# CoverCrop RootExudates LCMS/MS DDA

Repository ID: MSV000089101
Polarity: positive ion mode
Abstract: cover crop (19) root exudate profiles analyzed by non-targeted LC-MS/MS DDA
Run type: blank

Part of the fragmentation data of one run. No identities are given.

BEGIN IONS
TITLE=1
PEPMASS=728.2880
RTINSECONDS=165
214.139 15
214.150 12
232.156 28
520.247 5
523.084 6
710.293 100
711.297 35
711.317 12
717.372 7
728.290 40
END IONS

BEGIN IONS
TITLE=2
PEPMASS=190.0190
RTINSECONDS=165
89.036 8
106.063 3
109.076 3
116.049 29
116.059 9
117.056 4
144.043 100
144.051 38
145.046 23
149.099 4
END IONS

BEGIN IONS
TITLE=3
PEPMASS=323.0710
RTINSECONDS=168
144.053 23
145.015 68
145.025 30
189.045 100
190.048 15
224.947 11
233.068 79
242.074 14
277.102 29
306.135 14
END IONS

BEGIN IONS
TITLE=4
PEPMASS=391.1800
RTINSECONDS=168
116.075 11
128.112 15
164.112 11
194.080 14
213.137 10
214.144 10
225.095 9
230.131 15
230.150 17
307.170 100
END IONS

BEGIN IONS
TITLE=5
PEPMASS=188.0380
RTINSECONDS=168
114.049 12
115.055 100
115.062 19
116.042 14
130.064 10
140.050 17
142.065 11
143.079 12
144.052 11
170.059 41
END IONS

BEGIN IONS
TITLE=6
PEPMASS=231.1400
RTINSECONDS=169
72.080 100
81.036 13
86.096 20
96.078 8
107.063 8
114.057 9
123.093 8
124.122 10
131.051 14
144.088 8
END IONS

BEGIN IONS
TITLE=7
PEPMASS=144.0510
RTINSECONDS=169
77.039 45
77.043 53
91.053 43
115.053 100
115.059 79
116.063 41
117.063 83
127.052 44
127.061 67
128.051 91
END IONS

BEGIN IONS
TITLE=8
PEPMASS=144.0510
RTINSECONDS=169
77.039 42
91.055 41
91.061 42
115.053 100
116.065 28
117.067 49
127.053 51
127.061 23
128.047 27
142.066 48
END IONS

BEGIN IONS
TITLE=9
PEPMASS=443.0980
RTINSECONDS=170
139.074 5
189.036 5
189.049 7
217.133 5
233.066 12
233.082 16
277.097 100
278.103 8
281.158 9
359.146 5
END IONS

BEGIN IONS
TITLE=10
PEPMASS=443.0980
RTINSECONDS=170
169.103 7
189.039 13
217.132 9
233.072 45
234.074 8
263.133 8
273.089 7
277.097 100
281.149 10
405.066 8
END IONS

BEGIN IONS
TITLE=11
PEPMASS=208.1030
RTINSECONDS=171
84.961 100
108.044 39
108.050 27
109.044 4
117.072 4
119.019 4
139.017 3
162.116 5
190.121 4
191.124 7
END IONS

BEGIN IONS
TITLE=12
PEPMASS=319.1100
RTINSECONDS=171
126.096 44
163.101 39
201.112 100
221.148 59
231.079 64
238.086 66
275.112 99
278.137 43
283.077 36
284.114 37
END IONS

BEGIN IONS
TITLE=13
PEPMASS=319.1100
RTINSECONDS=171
111.060 100
119.035 47
185.025 55
200.118 58
201.127 42
226.101 47
229.136 54
275.116 91
284.108 43
284.120 46
END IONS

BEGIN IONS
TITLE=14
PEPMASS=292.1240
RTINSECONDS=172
91.057 6
125.023 7
145.024 10
164.070 14
164.081 13
174.059 10
192.067 42
192.080 15
210.076 100
289.006 9
END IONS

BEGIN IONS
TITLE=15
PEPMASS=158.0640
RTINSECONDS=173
91.053 17
115.055 65
116.058 12
116.067 11
128.063 6
130.072 10
142.067 9
142.073 6
143.074 100
156.081 8
END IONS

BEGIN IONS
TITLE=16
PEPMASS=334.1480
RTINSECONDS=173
133.076 100
134.079 3
134.085 9
152.056 3
206.084 3
212.132 3
214.038 5
234.090 39
235.098 6
276.109 3
END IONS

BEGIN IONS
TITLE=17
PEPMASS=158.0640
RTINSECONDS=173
91.055 23
115.055 63
116.050 4
116.060 6
117.058 9
142.066 23
143.073 100
144.073 3
144.080 8
156.084 9
END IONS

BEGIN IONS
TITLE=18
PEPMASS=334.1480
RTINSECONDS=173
115.063 6
133.075 100
178.080 10
222.085 6
234.088 51
247.991 6
253.090 6
259.115 7
290.192 6
298.201 6
END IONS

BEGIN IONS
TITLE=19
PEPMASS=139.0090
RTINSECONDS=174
65.036 32
65.042 40
77.039 9
77.044 5
80.945 7
80.974 5
93.032 26
93.037 33
94.028 6
121.028 100
END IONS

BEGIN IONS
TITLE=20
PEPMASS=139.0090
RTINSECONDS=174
65.040 41
69.009 4
76.034 6
78.044 5
93.025 9
93.032 21
93.038 48
94.035 8
98.985 5
121.029 100
END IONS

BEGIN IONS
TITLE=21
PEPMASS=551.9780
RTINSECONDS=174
140.076 3
193.966 100
193.978 13
194.965 4
237.958 44
238.958 7
259.139 3
307.165 6
499.946 4
517.237 4
END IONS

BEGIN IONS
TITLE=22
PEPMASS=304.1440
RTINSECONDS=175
98.059 16
109.038 10
126.055 100
200.074 12
208.132 20
222.052 8
222.084 12
223.110 20
268.156 16
286.159 20
END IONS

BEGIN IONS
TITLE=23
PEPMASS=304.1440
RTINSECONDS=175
108.045 13
110.098 11
112.109 10
126.057 100
200.069 11
206.082 9
208.136 32
286.166 52
286.177 17
304.143 12
END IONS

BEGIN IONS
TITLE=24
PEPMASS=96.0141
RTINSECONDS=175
68.048 48
68.053 14
78.037 100
79.038 15
END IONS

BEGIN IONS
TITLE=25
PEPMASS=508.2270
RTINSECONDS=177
110.073 100
227.116 64
227.124 19
228.118 30
391.208 44
391.223 25
419.208 21
420.211 19
420.226 14
437.216 15
END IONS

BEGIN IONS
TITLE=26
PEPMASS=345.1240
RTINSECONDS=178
72.084 52
112.118 73
124.046 100
125.982 52
186.074 69
213.089 59
215.070 48
274.166 92
299.070 52
301.127 55
END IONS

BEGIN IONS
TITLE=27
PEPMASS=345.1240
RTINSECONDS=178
108.020 58
116.076 60
125.079 65
145.101 82
223.079 51
231.033 100
263.109 63
265.093 60
267.112 56
291.088 54
END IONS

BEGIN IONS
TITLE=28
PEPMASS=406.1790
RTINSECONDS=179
100.116 46
208.131 30
261.139 31
264.112 31
281.147 47
307.076 31
363.170 28
388.204 100
389.204 30
389.225 57
END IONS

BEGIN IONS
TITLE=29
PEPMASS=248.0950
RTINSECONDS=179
91.055 14
116.050 14
120.959 10
124.039 24
130.066 11
145.091 21
166.051 100
184.122 13
188.108 43
188.136 10
END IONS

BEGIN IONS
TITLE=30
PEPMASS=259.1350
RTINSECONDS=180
100.077 11
105.042 19
112.109 15
114.092 100
115.095 9
178.123 10
192.087 13
214.142 13
215.160 13
228.169 12
END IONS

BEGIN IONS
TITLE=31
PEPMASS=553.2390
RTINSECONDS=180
208.059 29
238.065 13
238.077 19
307.164 100
308.171 23
325.146 20
355.193 12
356.196 16
517.234 13
517.251 15
END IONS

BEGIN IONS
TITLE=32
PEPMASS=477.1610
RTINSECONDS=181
120.077 6
122.059 7
148.065 9
219.114 6
226.107 7
251.123 10
287.118 6
297.128 60
315.136 100
316.141 15
END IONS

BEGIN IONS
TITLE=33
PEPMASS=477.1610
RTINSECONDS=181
120.078 11
122.064 14
251.116 21
251.130 17
297.123 48
315.133 100
315.143 54
316.123 9
316.143 24
477.166 28
END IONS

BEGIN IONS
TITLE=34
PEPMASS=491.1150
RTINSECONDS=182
159.114 14
223.083 16
227.054 100
228.063 13
285.004 11
287.072 41
287.091 15
329.087 17
330.087 23
491.117 14
END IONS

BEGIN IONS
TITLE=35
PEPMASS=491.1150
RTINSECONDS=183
120.082 13
227.054 100
269.069 18
269.760 12
287.076 54
329.092 26
330.090 18
374.036 18
394.227 24
399.943 14
END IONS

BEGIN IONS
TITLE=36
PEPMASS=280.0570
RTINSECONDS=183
67.056 6
83.086 8
100.041 100
125.027 9
149.114 9
181.018 8
199.070 66
201.047 26
201.062 6
202.050 35
END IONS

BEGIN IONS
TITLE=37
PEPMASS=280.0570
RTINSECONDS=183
72.046 7
100.040 100
104.115 7
131.091 9
181.016 7
181.024 7
182.123 20
199.076 26
201.053 9
202.053 38
END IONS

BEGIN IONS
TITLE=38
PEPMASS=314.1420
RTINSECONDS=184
99.051 35
103.041 100
121.051 10
133.090 43
155.040 12
211.110 11
227.061 13
254.120 11
269.092 11
279.219 14
END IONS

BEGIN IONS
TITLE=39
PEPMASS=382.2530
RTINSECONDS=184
69.038 11
70.069 14
83.083 15
83.092 14
100.112 100
260.096 11
344.286 12
364.171 14
365.138 17
365.203 20
END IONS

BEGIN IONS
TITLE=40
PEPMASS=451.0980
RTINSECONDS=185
72.047 15
127.078 29
131.077 15
321.045 15
331.179 100
331.210 18
332.176 33
352.024 17
434.216 25
451.094 21
END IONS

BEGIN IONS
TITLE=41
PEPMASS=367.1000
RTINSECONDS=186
145.019 50
189.046 80
224.104 14
233.070 100
240.088 14
259.094 19
277.098 54
278.100 18
321.123 45
321.139 18
END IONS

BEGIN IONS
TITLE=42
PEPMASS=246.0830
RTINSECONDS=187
79.053 9
81.072 20
121.024 20
128.062 12
148.041 9
149.026 100
164.068 12
164.077 16
166.048 11
228.162 9
END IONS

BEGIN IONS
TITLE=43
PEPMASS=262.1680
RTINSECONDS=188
88.076 14
102.089 16
106.087 17
116.067 19
118.071 15
120.082 98
180.069 14
180.101 19
244.034 17
244.194 100
END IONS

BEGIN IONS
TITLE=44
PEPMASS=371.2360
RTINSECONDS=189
102.059 10
114.091 100
114.097 48
115.095 9
130.057 9
210.159 10
224.133 18
227.180 52
228.183 10
244.201 9
END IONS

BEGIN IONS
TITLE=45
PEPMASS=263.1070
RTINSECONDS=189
70.068 22
103.051 14
103.056 17
116.071 37
120.081 100
120.089 23
150.059 11
164.076 8
182.079 9
182.088 16
END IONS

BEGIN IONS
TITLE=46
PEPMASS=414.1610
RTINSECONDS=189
86.093 4
104.106 41
104.116 12
125.006 7
184.075 100
224.062 4
260.095 4
293.132 3
302.153 4
318.657 4
END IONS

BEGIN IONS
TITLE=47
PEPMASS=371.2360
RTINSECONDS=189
86.102 8
114.092 100
115.092 8
131.117 12
178.123 7
206.116 6
210.148 13
210.157 8
224.130 13
227.178 40
END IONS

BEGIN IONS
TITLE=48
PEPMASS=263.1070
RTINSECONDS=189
70.066 18
84.047 7
103.060 14
108.080 8
116.071 28
120.081 100
120.089 22
130.049 11
216.112 9
218.048 10
END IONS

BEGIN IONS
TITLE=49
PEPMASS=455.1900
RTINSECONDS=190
70.065 12
169.136 11
197.155 2
213.093 3
215.139 100
216.139 8
216.148 4
241.087 3
319.147 3
412.185 3
END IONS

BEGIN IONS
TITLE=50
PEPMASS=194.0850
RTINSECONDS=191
65.045 13
81.077 8
107.049 13
110.073 11
112.012 8
112.040 100
112.048 20
135.042 11
138.066 30
150.131 7
END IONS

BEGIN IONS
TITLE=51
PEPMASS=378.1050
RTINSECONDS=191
138.127 12
181.140 8
198.156 24
198.164 57
200.992 10
253.060 8
279.107 14
280.167 100
281.169 12
302.208 10
END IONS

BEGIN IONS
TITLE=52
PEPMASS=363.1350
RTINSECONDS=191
199.095 36
208.136 87
231.093 42
264.121 40
300.097 50
319.134 100
319.147 63
345.201 37
346.157 44
347.207 62
END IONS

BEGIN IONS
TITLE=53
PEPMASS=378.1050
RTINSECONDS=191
130.050 25
169.068 23
198.156 23
252.175 15
278.168 20
280.167 100
280.178 22
288.079 20
319.112 26
319.184 17
END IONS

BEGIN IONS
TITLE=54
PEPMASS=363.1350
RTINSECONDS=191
96.070 24
260.188 24
261.126 27
261.180 22
265.125 30
275.107 36
317.170 23
319.138 100
320.149 27
340.986 32
END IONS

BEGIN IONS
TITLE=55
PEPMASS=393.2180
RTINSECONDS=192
110.072 14
120.078 19
210.109 17
219.111 13
253.983 14
303.049 14
318.142 13
322.155 14
331.172 17
393.218 100
END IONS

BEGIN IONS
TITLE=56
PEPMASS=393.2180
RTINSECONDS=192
87.102 16
128.068 17
216.977 18
250.152 37
312.110 21
322.143 19
340.262 32
376.145 23
377.190 26
393.216 100
END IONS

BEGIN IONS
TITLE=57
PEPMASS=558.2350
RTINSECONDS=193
186.135 9
208.131 7
360.187 6
378.191 12
522.237 9
523.236 6
540.228 31
540.249 100
541.240 11
541.259 21
END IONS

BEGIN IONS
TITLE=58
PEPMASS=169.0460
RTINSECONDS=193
95.088 4
99.043 5
109.033 4
115.055 100
116.060 10
117.076 5
133.025 4
140.049 13
142.066 26
143.074 4
END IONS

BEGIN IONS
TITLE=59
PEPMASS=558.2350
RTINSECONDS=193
126.052 5
360.185 6
378.192 16
522.223 7
522.243 6
525.235 6
540.247 100
541.244 19
541.262 18
558.235 7
END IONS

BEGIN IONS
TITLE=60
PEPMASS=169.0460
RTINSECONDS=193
98.982 9
115.053 100
115.059 83
116.052 17
116.060 17
128.046 8
128.058 8
142.067 36
142.077 8
167.062 20
END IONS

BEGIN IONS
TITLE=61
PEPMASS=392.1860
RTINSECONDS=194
70.067 28
136.073 27
136.080 35
225.065 26
247.039 26
247.123 29
249.162 100
305.156 47
305.170 34
347.170 26
END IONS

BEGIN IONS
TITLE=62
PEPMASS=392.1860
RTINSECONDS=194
136.069 38
136.082 100
159.029 45
252.121 41
263.134 37
280.181 49
282.156 68
305.168 49
310.128 40
356.232 74
END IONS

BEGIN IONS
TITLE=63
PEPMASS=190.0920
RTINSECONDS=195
120.081 52
134.098 21
146.101 100
147.103 50
148.110 77
148.121 30
149.117 35
162.089 42
162.098 20
172.119 32
END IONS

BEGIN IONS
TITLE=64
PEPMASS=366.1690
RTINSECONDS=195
108.048 11
117.045 12
126.059 17
215.097 16
266.176 14
266.190 100
267.196 23
321.125 11
331.169 11
349.188 23
END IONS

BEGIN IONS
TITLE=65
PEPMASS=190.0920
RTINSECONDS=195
107.078 12
117.064 11
120.083 75
146.096 46
147.104 58
148.113 100
149.116 18
162.091 51
172.117 14
188.116 12
END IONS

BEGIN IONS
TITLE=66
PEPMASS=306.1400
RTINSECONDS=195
105.076 5
124.045 5
134.094 5
149.026 8
160.077 11
164.171 4
188.067 4
188.076 6
224.094 100
225.095 10
END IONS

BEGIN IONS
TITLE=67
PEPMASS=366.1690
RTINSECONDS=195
124.038 17
126.056 48
157.053 28
240.108 18
250.087 15
266.177 27
266.188 100
307.169 19
320.221 15
323.138 20
END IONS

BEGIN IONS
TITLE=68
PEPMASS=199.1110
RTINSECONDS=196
72.081 22
116.927 13
116.978 22
117.943 12
126.127 24
154.060 13
154.069 29
157.086 100
157.093 93
158.099 12
END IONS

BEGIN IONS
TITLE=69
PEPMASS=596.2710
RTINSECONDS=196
108.081 18
190.123 10
227.155 8
258.176 11
532.236 25
560.271 60
561.269 27
561.284 7
578.285 100
579.289 43
END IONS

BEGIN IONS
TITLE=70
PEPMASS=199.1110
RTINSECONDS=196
72.081 9
72.086 9
96.963 11
116.975 7
138.067 10
154.064 18
155.070 9
156.084 7
157.089 100
181.073 7
END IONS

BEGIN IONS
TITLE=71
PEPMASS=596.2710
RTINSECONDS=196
108.079 13
190.132 9
514.243 8
532.233 9
560.271 38
560.295 9
561.282 8
578.282 100
579.269 8
579.291 22
END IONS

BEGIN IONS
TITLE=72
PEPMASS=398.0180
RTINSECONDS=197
149.024 10
202.085 13
283.015 12
300.195 11
311.020 11
329.024 21
354.135 12
357.023 100
358.023 29
367.926 11
END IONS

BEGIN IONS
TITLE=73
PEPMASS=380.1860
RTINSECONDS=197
117.062 7
237.132 7
249.049 8
261.162 9
266.180 100
266.195 34
267.184 13
270.128 7
291.101 7
335.146 17
END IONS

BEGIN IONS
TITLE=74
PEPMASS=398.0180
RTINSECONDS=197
109.109 12
132.111 15
175.112 11
212.987 10
230.141 11
235.126 15
311.010 15
357.006 38
357.023 100
381.130 10
END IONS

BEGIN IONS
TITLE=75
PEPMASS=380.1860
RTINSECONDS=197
134.042 10
137.012 11
164.071 8
177.091 7
187.072 8
225.089 7
236.067 11
265.137 9
266.185 100
380.187 25
END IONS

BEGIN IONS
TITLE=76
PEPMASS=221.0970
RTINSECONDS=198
83.089 5
120.081 4
121.040 100
123.054 7
134.107 6
139.048 26
139.054 45
140.058 10
140.077 5
140.090 7
END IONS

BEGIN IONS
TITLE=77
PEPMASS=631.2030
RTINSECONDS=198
146.080 31
287.075 31
380.189 30
389.024 44
468.158 40
469.166 97
469.186 100
470.163 34
498.199 40
572.786 46
END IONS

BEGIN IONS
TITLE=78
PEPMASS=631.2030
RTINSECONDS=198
326.045 65
388.191 60
416.197 60
469.165 100
531.229 70
532.230 83
543.304 68
557.923 62
572.176 80
623.293 88
END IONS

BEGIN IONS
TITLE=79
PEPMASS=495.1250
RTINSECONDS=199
112.112 25
170.996 16
197.122 15
252.112 28
339.064 17
374.167 22
375.197 100
411.270 18
477.298 16
477.324 16
END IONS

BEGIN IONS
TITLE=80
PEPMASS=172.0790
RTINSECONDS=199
91.052 20
91.059 11
116.058 9
127.050 9
129.071 10
130.063 8
155.065 10
156.090 9
157.088 100
170.105 14
END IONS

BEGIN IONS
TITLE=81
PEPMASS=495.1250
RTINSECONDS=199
268.147 64
279.136 43
327.108 100
375.190 76
375.211 57
375.250 45
381.234 58
477.280 58
478.056 43
487.722 44
END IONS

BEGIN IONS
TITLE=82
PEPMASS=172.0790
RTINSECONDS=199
91.054 10
116.061 12
118.065 8
127.059 13
128.066 9
129.068 14
156.080 35
157.089 100
158.092 20
170.095 8
END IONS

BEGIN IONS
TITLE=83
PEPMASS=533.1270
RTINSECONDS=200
120.080 3
227.053 43
255.081 3
329.086 100
330.083 5
330.096 11
391.210 4
429.182 5
473.255 3
516.209 3
END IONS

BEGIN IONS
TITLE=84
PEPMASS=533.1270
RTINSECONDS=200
194.099 9
227.050 21
227.061 14
228.057 5
255.075 7
255.087 10
301.084 6
329.083 100
329.105 15
330.085 6
END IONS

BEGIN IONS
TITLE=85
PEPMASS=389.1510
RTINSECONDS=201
112.119 76
120.084 98
179.073 69
186.050 73
206.111 71
210.203 96
215.047 73
215.057 81
272.028 100
371.208 71
END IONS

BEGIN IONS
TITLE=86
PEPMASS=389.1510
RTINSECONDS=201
115.103 100
198.076 44
212.130 49
231.183 58
240.124 89
258.085 47
259.110 46
288.139 56
318.142 53
372.146 54
END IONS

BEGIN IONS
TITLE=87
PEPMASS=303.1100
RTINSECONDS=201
97.037 43
142.996 48
173.047 68
204.123 43
217.099 48
217.108 72
220.958 100
259.088 54
259.120 90
267.054 44
END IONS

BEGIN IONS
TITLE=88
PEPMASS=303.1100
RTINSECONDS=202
128.082 31
142.996 56
147.035 49
217.104 84
217.117 66
221.126 31
222.092 100
243.102 33
244.147 39
245.027 61
END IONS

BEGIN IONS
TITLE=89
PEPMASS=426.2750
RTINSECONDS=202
86.103 12
100.114 100
198.949 11
200.080 10
201.092 22
251.100 13
275.055 12
325.053 16
383.188 11
410.145 13
END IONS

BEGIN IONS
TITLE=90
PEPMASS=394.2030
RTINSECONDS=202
185.104 37
198.125 42
217.118 64
219.039 48
255.106 47
263.978 36
266.179 100
266.195 38
328.161 37
342.153 53
END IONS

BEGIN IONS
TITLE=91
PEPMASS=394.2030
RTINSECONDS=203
72.086 21
120.078 49
148.118 16
174.048 16
185.176 20
266.185 100
278.190 26
312.149 28
313.120 22
354.115 25
END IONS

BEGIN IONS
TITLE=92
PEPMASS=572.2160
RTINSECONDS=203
203.132 11
208.133 12
244.157 68
245.156 22
388.202 13
536.210 11
554.165 12
554.219 100
554.245 19
554.269 16
END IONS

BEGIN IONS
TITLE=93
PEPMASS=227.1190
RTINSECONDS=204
79.057 8
82.072 6
97.038 100
97.047 46
107.087 7
111.055 7
145.897 6
154.067 11
167.116 9
181.073 6
END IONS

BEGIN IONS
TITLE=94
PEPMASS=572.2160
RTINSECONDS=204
244.153 72
330.128 11
395.215 16
414.716 13
513.699 11
554.192 14
554.222 100
555.228 12
555.252 19
572.213 17
END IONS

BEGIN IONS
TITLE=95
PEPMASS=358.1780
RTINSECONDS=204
86.096 22
89.058 25
103.040 100
103.075 32
110.979 19
130.051 20
133.086 38
141.027 21
213.003 33
278.189 25
END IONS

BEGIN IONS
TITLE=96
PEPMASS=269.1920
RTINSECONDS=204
107.084 25
109.102 100
109.111 26
124.116 17
125.097 34
135.095 23
152.105 39
153.088 29
170.117 98
187.140 28
END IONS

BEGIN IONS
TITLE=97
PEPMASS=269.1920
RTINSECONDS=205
107.086 27
109.101 84
109.110 24
125.092 33
125.100 46
134.099 20
135.084 21
152.107 71
153.090 39
170.119 100
END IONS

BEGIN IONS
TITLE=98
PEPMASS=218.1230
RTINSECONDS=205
116.053 10
120.079 24
120.087 16
121.082 13
121.091 100
132.082 11
146.093 15
146.103 12
159.119 16
160.112 13
END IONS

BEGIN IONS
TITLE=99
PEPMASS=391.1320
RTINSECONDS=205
71.051 27
91.063 28
98.098 25
121.104 26
139.090 26
217.103 100
224.994 38
235.153 28
270.076 26
376.855 26
END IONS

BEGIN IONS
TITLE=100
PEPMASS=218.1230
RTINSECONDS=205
120.040 30
120.084 52
121.088 47
145.068 26
146.097 100
160.113 31
161.120 38
174.134 84
198.145 28
202.121 32
END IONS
